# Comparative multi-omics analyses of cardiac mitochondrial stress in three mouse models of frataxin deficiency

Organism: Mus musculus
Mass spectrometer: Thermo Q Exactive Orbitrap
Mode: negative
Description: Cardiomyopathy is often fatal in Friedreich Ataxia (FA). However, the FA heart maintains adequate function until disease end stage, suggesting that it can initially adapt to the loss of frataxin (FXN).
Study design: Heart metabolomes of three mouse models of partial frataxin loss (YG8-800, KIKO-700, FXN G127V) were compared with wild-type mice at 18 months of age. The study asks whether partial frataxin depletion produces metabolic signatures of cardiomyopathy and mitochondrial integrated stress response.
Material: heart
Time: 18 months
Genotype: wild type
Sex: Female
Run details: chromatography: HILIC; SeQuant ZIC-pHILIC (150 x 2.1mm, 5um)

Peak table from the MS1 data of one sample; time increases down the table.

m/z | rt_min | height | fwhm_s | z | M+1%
140.046 | 11.72 | 3.5e4 | 180 | - | -
132.239 | 11.72 | 3.3e4 | 14 | - | -
137.967 | 11.72 | 2.2e4 | 15 | - | -
201.077 | 11.72 | 2.2e4 | 9 | - | -
187.015 | 11.72 | 2.0e4 | 10 | - | -
661.127 | 11.74 | 1.4e5 | 12 | 1 | 28
501.075 | 11.74 | 8.7e4 | 16 | - | -
259.057 | 11.74 | 3.5e4 | 9 | - | -
289.026 | 11.76 | 1.1e5 | 11 | - | -
436.052 | 11.76 | 1.0e5 | 11 | - | -
444.045 | 11.76 | 4.0e4 | 5 | - | -
213.017 | 11.76 | 3.9e4 | 14 | - | -
303.023 | 11.76 | 3.1e4 | 11 | - | -
461.096 | 11.76 | 2.4e4 | 12 | - | -
193.062 | 11.76 | 2.3e4 | 14 | - | -
284.267 | 11.76 | 2.1e4 | 46 | - | -
144.976 | 11.76 | 2.1e4 | 6 | - | -
442.069 | 11.78 | 1.2e5 | 11 | - | -
274.104 | 11.78 | 5.8e4 | 15 | - | -
636.198 | 11.78 | 5.4e4 | 14 | - | -
132.040 | 11.78 | 4.9e4 | 11 | - | -
214.021 | 11.78 | 3.3e4 | 12 | - | -
97.029 | 11.78 | 2.4e4 | 20 | - | -
165.055 | 11.78 | 2.4e4 | 26 | - | -
231.062 | 11.81 | 1.5e5 | 15 | - | -
229.998 | 11.81 | 9.4e4 | 14 | - | -
309.031 | 11.81 | 7.4e4 | 12 | - | -
265.068 | 11.81 | 6.4e4 | 14 | - | -
230.007 | 11.81 | 4.5e4 | 14 | - | -
458.033 | 11.81 | 3.4e4 | 10 | - | -
232.955 | 11.81 | 2.8e4 | 11 | - | -
113.026 | 11.81 | 1.6e4 | 11 | - | -
131.991 | 11.83 | 1.0e5 | 11 | - | -
230.022 | 11.83 | 6.2e4 | 15 | - | -
210.910 | 11.83 | 2.8e4 | 15 | - | -
137.940 | 11.83 | 1.9e4 | 11 | - | -
251.989 | 11.85 | 4.2e4 | 15 | - | -
380.086 | 11.85 | 4.0e4 | 9 | - | -
135.895 | 11.85 | 3.2e4 | 5 | - | -
402.068 | 11.85 | 3.1e4 | 5 | - | -
168.067 | 11.85 | 3.0e4 | 353 | - | -
149.035 | 11.85 | 2.0e4 | 10 | - | -
214.033 | 11.87 | 1.2e5 | 16 | - | -
189.989 | 11.87 | 3.3e4 | 12 | - | -
279.027 | 11.87 | 3.1e4 | 15 | - | -
217.007 | 11.87 | 3.1e4 | 12 | - | -
177.034 | 11.87 | 2.6e4 | 13 | - | -
83.014 | 11.87 | 2.6e4 | 20 | - | -
177.047 | 11.87 | 2.5e4 | 6 | - | -
140.071 | 11.87 | 2.5e4 | 20 | - | -
151.026 | 11.87 | 2.3e4 | 9 | - | -
193.024 | 11.87 | 2.1e4 | 9 | - | -
163.999 | 11.87 | 2.0e4 | 15 | - | -
308.099 | 11.89 | 9.9e4 | 10 | - | -
136.891 | 11.89 | 7.8e4 | 19 | - | -
261.073 | 11.89 | 7.2e4 | 11 | - | -
236.015 | 11.89 | 4.7e4 | 9 | - | -
94.981 | 11.89 | 3.4e4 | 59 | - | -
242.052 | 11.89 | 3.1e4 | 6 | - | -
137.003 | 11.89 | 2.6e4 | 21 | - | -
203.067 | 11.89 | 2.5e4 | 9 | - | -
125.044 | 11.89 | 2.0e4 | 15 | - | -
136.999 | 11.91 | 1.3e5 | 67 | - | -
123.902 | 11.91 | 1.0e5 | 84 | - | -
278.981 | 11.91 | 8.6e4 | 8 | - | -
217.030 | 11.91 | 8.1e4 | 9 | - | -
127.999 | 11.91 | 6.8e4 | 29 | - | -
99.006 | 11.91 | 6.3e4 | 49 | - | -
273.038 | 11.91 | 5.8e4 | 11 | - | -
174.992 | 11.91 | 5.4e4 | 63 | - | -
182.046 | 11.91 | 5.4e4 | 49 | - | -
162.041 | 11.91 | 4.6e4 | 11 | - | -
100.961 | 11.91 | 4.2e4 | 52 | - | -
540.053 | 11.91 | 3.3e4 | 16 | - | -
563.182 | 11.91 | 2.9e4 | 21 | - | -
140.986 | 11.91 | 2.9e4 | 34 | - | -
243.062 | 11.91 | 2.7e4 | 29 | - | -
503.162 | 11.91 | 2.4e4 | 15 | - | -
186.041 | 11.91 | 1.8e4 | 13 | - | -
324.087 | 11.93 | 1.6e5 | 8 | - | -
326.026 | 11.93 | 1.3e5 | 6 | - | -
78.959 | 11.93 | 1.3e5 | 6 | - | -
382.101 | 11.93 | 8.9e4 | 9 | - | -
357.104 | 11.93 | 7.0e4 | 10 | - | -
212.962 | 11.93 | 4.7e4 | 6 | - | -
218.006 | 11.93 | 3.7e4 | 60 | - | -
560.080 | 11.93 | 3.6e4 | 9 | - | -
160.040 | 11.93 | 2.7e4 | 57 | - | -
213.150 | 11.93 | 2.3e4 | 22 | - | -
248.984 | 11.95 | 1.2e5 | 9 | - | -
170.997 | 11.95 | 1.1e5 | 17 | - | -
351.070 | 11.95 | 7.9e4 | 7 | - | -
480.112 | 11.95 | 5.0e4 | 6 | - | -
318.059 | 11.95 | 4.9e4 | 7 | - | -
554.113 | 11.95 | 4.7e4 | 5 | - | -
150.001 | 11.95 | 4.2e4 | 67 | - | -
419.063 | 11.95 | 3.8e4 | 12 | - | -
558.997 | 11.95 | 3.4e4 | 7 | - | -
376.065 | 11.95 | 2.8e4 | 6 | - | -
478.090 | 11.97 | 9.0e4 | 15 | - | -
384.976 | 11.97 | 6.6e4 | 10 | - | -
270.102 | 11.97 | 6.1e4 | 87 | - | -
261.001 | 11.97 | 5.7e4 | 16 | - | -
372.070 | 11.97 | 4.9e4 | 6 | - | -
260.089 | 11.97 | 4.8e4 | 11 | - | -
348.909 | 11.97 | 4.6e4 | 7 | - | -
238.994 | 11.97 | 3.4e4 | 17 | - | -
121.041 | 11.97 | 3.3e4 | 22 | - | -
472.062 | 11.97 | 3.1e4 | 12 | - | -
202.026 | 11.97 | 2.2e4 | 26 | - | -
149.036 | 11.97 | 2.1e4 | 14 | - | -
119.039 | 11.97 | 1.8e4 | 14 | - | -
518.069 | 11.99 | 1.5e5 | 15 | 1 | 17
271.931 | 11.99 | 1.4e5 | 15 | 1 | 17
468.032 | 11.99 | 8.3e4 | 15 | - | -
268.983 | 11.99 | 8.3e4 | 19 | - | -
366.966 | 11.99 | 7.5e4 | 10 | - | -
300.049 | 11.99 | 6.8e4 | 20 | - | -
334.007 | 11.99 | 5.6e4 | 16 | - | -
207.009 | 11.99 | 3.8e4 | 57 | - | -
188.035 | 11.99 | 2.3e4 | 42 | - | -
432.102 | 11.99 | 2.3e4 | 7 | - | -
347.038 | 12.01 | 1.1e5 | 11 | - | -
268.937 | 12.01 | 7.8e4 | 16 | - | -
486.043 | 12.01 | 7.3e4 | 17 | - | -
170.995 | 12.01 | 6.4e4 | 16 | - | -
506.021 | 12.01 | 5.3e4 | 14 | - | -
281.045 | 12.01 | 5.2e4 | 11 | - | -
154.025 | 12.01 | 4.5e4 | 24 | - | -
272.930 | 12.01 | 4.2e4 | 14 | - | -
296.021 | 12.01 | 4.2e4 | 17 | - | -
153.067 | 12.01 | 3.1e4 | 35 | - | -
678.033 | 12.01 | 2.8e4 | 10 | - | -
690.082 | 12.01 | 2.6e4 | 9 | - | -
196.895 | 12.01 | 2.6e4 | 11 | - | -
731.010 | 12.01 | 2.5e4 | 9 | - | -
351.006 | 12.01 | 2.2e4 | 9 | - | -
258.038 | 12.03 | 1.4e5 | 14 | - | -
538.978 | 12.03 | 9.2e4 | 11 | - | -
250.973 | 12.03 | 4.2e4 | 16 | - | -
151.061 | 12.03 | 4.1e4 | 56 | - | -
85.757 | 12.03 | 3.8e4 | 11 | - | -
656.052 | 12.03 | 3.6e4 | 9 | - | -
475.062 | 12.03 | 3.4e4 | 9 | - | -
430.052 | 12.03 | 3.0e4 | 10 | - | -
185.057 | 12.03 | 2.6e4 | 10 | - | -
197.045 | 12.03 | 2.5e4 | 30 | - | -
217.119 | 12.03 | 2.5e4 | 10 | - | -
178.884 | 12.03 | 2.1e4 | 6 | - | -
709.029 | 12.06 | 9.0e4 | 12 | - | -
71.014 | 12.06 | 7.4e4 | 40 | - | -
573.039 | 12.06 | 3.8e4 | 10 | - | -
117.039 | 12.06 | 3.7e4 | 62 | - | -
828.066 | 12.06 | 3.2e4 | 6 | - | -
157.014 | 12.06 | 3.1e4 | 19 | - | -
199.134 | 12.06 | 2.5e4 | 26 | - | -
234.098 | 12.06 | 2.4e4 | 45 | - | -
213.186 | 12.06 | 2.3e4 | 30 | - | -
711.004 | 12.06 | 2.2e4 | 9 | - | -
850.045 | 12.06 | 2.2e4 | 9 | - | -
328.937 | 12.06 | 1.9e4 | 9 | - | -
152.018 | 12.08 | 8.0e4 | 259 | - | -
266.089 | 12.08 | 4.8e4 | 91 | - | -
128.030 | 12.08 | 4.5e4 | 30 | - | -
111.045 | 12.08 | 3.1e4 | 63 | - | -
268.974 | 12.08 | 2.8e4 | 11 | - | -
423.007 | 12.08 | 2.6e4 | 6 | - | -
277.013 | 12.08 | 2.5e4 | 27 | - | -
170.701 | 12.08 | 2.1e4 | 7 | - | -
112.981 | 12.08 | 1.6e4 | 15 | - | -
171.012 | 12.10 | 1.5e5 | 16 | - | -
170.946 | 12.10 | 8.5e4 | 14 | - | -
116.934 | 12.10 | 5.3e4 | 318 | - | -
211.001 | 12.10 | 4.0e4 | 20 | - | -
192.030 | 12.10 | 3.5e4 | 51 | - | -
282.989 | 12.10 | 3.5e4 | 10 | - | -
234.002 | 12.10 | 3.4e4 | 19 | - | -
111.028 | 12.10 | 3.0e4 | 21 | - | -
164.994 | 12.10 | 2.6e4 | 39 | - | -
281.031 | 12.10 | 2.5e4 | 10 | - | -
179.997 | 12.10 | 2.2e4 | 21 | - | -
144.045 | 12.10 | 2.0e4 | 10 | - | -
415.041 | 12.12 | 1.3e5 | 12 | - | -
182.013 | 12.12 | 8.3e4 | 20 | - | -
328.995 | 12.12 | 4.7e4 | 16 | - | -
303.048 | 12.12 | 3.2e4 | 9 | - | -
140.017 | 12.12 | 2.5e4 | 14 | - | -
104.043 | 12.12 | 2.5e4 | 27 | - | -
99.020 | 12.14 | 6.7e4 | 397 | - | -
620.126 | 12.14 | 5.8e4 | 11 | - | -
730.078 | 12.14 | 4.0e4 | 11 | - | -
222.015 | 12.14 | 3.6e4 | 22 | - | -
211.134 | 12.14 | 2.5e4 | 21 | - | -
191.035 | 12.14 | 2.3e4 | 31 | - | -
139.023 | 12.16 | 2.7e4 | 15 | - | -
187.015 | 12.16 | 2.5e4 | 15 | - | -
138.028 | 12.16 | 2.0e4 | 22 | - | -
164.998 | 12.16 | 1.7e4 | 12 | - | -
134.000 | 12.18 | 8.0e4 | 301 | - | -
121.040 | 12.18 | 3.9e4 | 14 | - | -
